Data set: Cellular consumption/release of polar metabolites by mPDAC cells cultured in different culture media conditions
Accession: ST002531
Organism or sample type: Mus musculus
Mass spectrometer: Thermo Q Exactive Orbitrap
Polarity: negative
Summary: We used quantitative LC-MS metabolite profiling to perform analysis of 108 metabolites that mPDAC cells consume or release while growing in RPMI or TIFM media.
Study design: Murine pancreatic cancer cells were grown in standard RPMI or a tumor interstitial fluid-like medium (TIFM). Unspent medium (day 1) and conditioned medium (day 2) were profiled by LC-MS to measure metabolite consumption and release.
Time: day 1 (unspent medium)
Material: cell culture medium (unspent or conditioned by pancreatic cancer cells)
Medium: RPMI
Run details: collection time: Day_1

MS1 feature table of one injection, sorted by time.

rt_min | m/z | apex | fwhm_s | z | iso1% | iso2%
2.20 | 85.210 | 4.1e4 | 15 | - | - | -
2.20 | 105.986 | 3.3e4 | 14 | - | - | -
2.22 | 556.330 | 1.9e5 | 22 | - | - | -
2.22 | 539.255 | 8.6e4 | 16 | - | - | -
2.22 | 201.024 | 7.6e4 | 9 | - | - | -
2.22 | 188.094 | 7.3e4 | 18 | - | - | -
2.22 | 238.110 | 5.9e4 | 24 | - | - | -
2.22 | 188.460 | 5.4e4 | 6 | - | - | -
2.22 | 92.035 | 4.2e4 | 18 | - | - | -
2.24 | 171.140 | 2.2e5 | 12 | - | - | -
2.24 | 511.224 | 1.3e5 | 25 | 1 | 36 | -
2.24 | 159.487 | 5.2e4 | 11 | - | - | -
2.24 | 374.284 | 4.8e4 | 11 | - | - | -
2.24 | 751.635 | 4.5e4 | 9 | - | - | -
2.24 | 98.815 | 2.9e4 | 7 | - | - | -
2.26 | 255.276 | 6.0e4 | 7 | - | - | -
2.26 | 778.650 | 4.9e4 | 8 | - | - | -
2.26 | 92.471 | 4.2e4 | 11 | - | - | -
2.26 | 161.047 | 3.9e4 | 59 | - | - | -
2.26 | 98.817 | 3.5e4 | 7 | - | - | -
2.26 | 185.966 | 3.2e4 | 44 | - | - | -
2.26 | 181.100 | 2.7e4 | 9 | - | - | -
2.28 | 183.969 | 8.0e4 | 292 | - | - | -
2.28 | 518.345 | 3.9e4 | 8 | - | - | -
2.28 | 80.917 | 3.8e4 | 56 | - | - | -
2.28 | 155.718 | 3.3e4 | 9 | - | - | -
2.30 | 102.057 | 5.0e4 | 14 | - | - | -
2.30 | 255.264 | 4.1e4 | 13 | - | - | -
2.30 | 74.217 | 2.9e4 | 9 | - | - | -
2.30 | 115.983 | 2.5e4 | 8 | - | - | -
2.30 | 86.409 | 2.3e4 | 13 | - | - | -
2.32 | 143.109 | 1.8e5 | 14 | - | - | -
2.32 | 401.312 | 5.5e4 | 12 | - | - | -
2.32 | 797.737 | 2.9e4 | 8 | - | - | -
2.32 | 152.012 | 2.2e4 | 6 | - | - | -
2.34 | 148.954 | 1.8e5 | 11 | - | - | -
2.34 | 403.023 | 6.5e4 | 12 | - | - | -
2.34 | 184.969 | 3.2e4 | 5 | - | - | -
2.34 | 96.132 | 3.0e4 | 8 | - | - | -
2.34 | 165.602 | 2.4e4 | 12 | - | - | -
